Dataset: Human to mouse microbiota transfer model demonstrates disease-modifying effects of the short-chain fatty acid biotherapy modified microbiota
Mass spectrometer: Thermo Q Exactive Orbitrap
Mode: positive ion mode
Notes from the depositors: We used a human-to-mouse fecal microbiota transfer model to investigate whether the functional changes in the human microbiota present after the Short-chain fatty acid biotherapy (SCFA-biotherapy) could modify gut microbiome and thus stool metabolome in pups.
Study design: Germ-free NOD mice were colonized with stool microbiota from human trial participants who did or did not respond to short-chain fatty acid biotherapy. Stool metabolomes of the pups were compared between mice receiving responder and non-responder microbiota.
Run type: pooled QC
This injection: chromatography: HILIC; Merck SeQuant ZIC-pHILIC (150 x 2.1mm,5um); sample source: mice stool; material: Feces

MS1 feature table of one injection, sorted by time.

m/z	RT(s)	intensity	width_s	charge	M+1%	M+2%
329.1714	312	1.3e6	47	-	-	-
325.1563	312	1.1e6	18	-	-	-
341.1707	313	2.8e6	93	-	-	-
377.1925	314	4.3e6	35	-	-	-
273.1819	315	1.4e6	34	-	-	-
556.1562	316	1.1e6	29	-	-	-
133.1014	317	1.3e6	72	-	-	-
304.1879	317	1.2e6	34	-	-	-
193.1229	317	5.3e6	74	1	13	-
311.1604	317	5.1e6	34	-	-	-
378.1981	317	1.1e6	56	-	-	-
335.1612	318	2.4e6	40	-	-	-
265.0975	318	1.4e6	70	-	-	-
228.1598	318	1.4e6	30	-	-	-
299.1726	318	1.2e6	28	-	-	-
437.1933	318	1.2e6	18	-	-	-
398.1441	318	1.2e6	35	-	-	-
476.4111	318	1.0e6	41	-	-	-
223.1697	320	1.9e6	54	-	-	-
369.1673	320	1.4e6	7	-	-	-
378.1742	320	1.2e6	26	-	-	-
316.1546	320	1.1e6	56	-	-	-
309.0865	321	4.4e6	41	-	-	-
253.1802	321	4.3e6	75	1	22	-
235.1697	321	2.8e6	64	-	-	-
327.1546	321	2.5e6	56	-	-	-
458.3716	322	4.4e6	45	-	-	-
324.1583	322	2.0e6	27	-	-	-
287.1611	322	1.1e6	95	-	-	-
255.1586	323	1.2e6	26	-	-	-
296.1622	323	1.1e6	11	-	-	-
365.1417	323	1.1e6	31	-	-	-
439.3576	324	5.2e6	49	-	-	-
246.1704	324	4.3e6	77	-	-	-
471.3474	324	2.6e6	45	-	-	-
310.0912	325	1.3e6	36	-	-	-
369.1783	325	1.1e6	5	-	-	-
271.1908	328	1.6e6	25	-	-	-
313.1397	328	1.1e6	16	-	-	-
423.3627	330	3.3e6	45	1	35	-
440.3609	330	2.3e6	38	-	-	-
474.3661	330	1.4e6	42	-	-	-
171.0656	330	1.1e6	73	-	-	-
456.3564	331	1.5e6	54	-	-	-
104.0708	332	1.5e6	21	-	-	-
534.3309	333	1.4e6	24	-	-	-
234.1341	333	1.2e6	100	-	-	-
459.3824	334	2.3e6	45	-	-	-
508.4006	334	1.9e6	29	1	34	-
492.3762	334	1.3e6	53	-	-	-
475.3775	335	1.2e6	37	-	-	-
455.3525	337	4.3e6	60	-	-	-
624.4475	337	2.1e6	53	1	46	-
345.1453	337	1.1e6	14	-	-	-
314.1590	337	1.1e6	30	-	-	-
473.3631	338	4.9e6	53	-	-	-
491.3733	338	3.2e6	62	-	-	-
558.4523	338	1.2e6	21	-	-	-
437.3418	338	1.2e6	57	-	-	-
274.1075	341	1.3e6	41	-	-	-
405.2170	342	1.1e6	8	-	-	-
431.2771	342	1.1e6	13	-	-	-
639.3248	343	3.0e6	22	1	44	-
362.2540	343	2.6e6	17	-	-	-
362.1727	343	1.5e6	9	-	-	-
338.1731	343	1.5e6	14	-	-	-
332.2192	343	1.1e6	14	-	-	-
319.1663	343	1.1e6	16	-	-	-
453.3429	344	1.2e6	35	-	-	-
273.0753	344	1.1e6	30	-	-	-
245.1387	344	1.1e6	34	-	-	-
302.2082	345	1.3e6	13	-	-	-
373.2744	345	1.3e6	13	-	-	-
391.2853	345	1.2e6	27	-	-	-
351.1538	346	4.8e6	14	-	-	-
389.1709	346	1.4e6	27	-	-	-
359.2292	346	1.3e6	24	-	-	-
332.1826	346	1.3e6	29	-	-	-
365.1420	346	1.2e6	14	-	-	-
421.2086	347	1.1e6	24	-	-	-
194.0819	347	1.8e6	70	-	-	-
296.1492	347	1.6e6	45	-	-	-
324.1584	347	1.5e6	12	-	-	-
453.2353	347	1.2e6	58	-	-	-
283.1659	347	1.2e6	89	-	-	-
228.1235	348	2.4e6	49	-	-	-
326.1231	348	2.2e6	37	-	-	-
358.1976	348	1.4e6	31	-	-	-
315.1559	348	1.1e6	65	-	-	-
325.1388	348	1.1e6	19	-	-	-
262.1653	349	2.1e6	55	-	-	-
192.0692	349	1.5e6	15	-	-	-
359.1815	349	1.3e6	24	-	-	-
290.1014	349	1.0e6	47	-	-	-
393.1665	349	1.0e6	51	-	-	-
248.0923	351	2.2e6	74	-	-	-
339.1554	351	1.9e6	33	-	-	-
306.0976	352	1.0e6	94	-	-	-
234.0768	354	1.3e6	75	-	-	-
549.2920	354	1.1e6	28	-	-	-
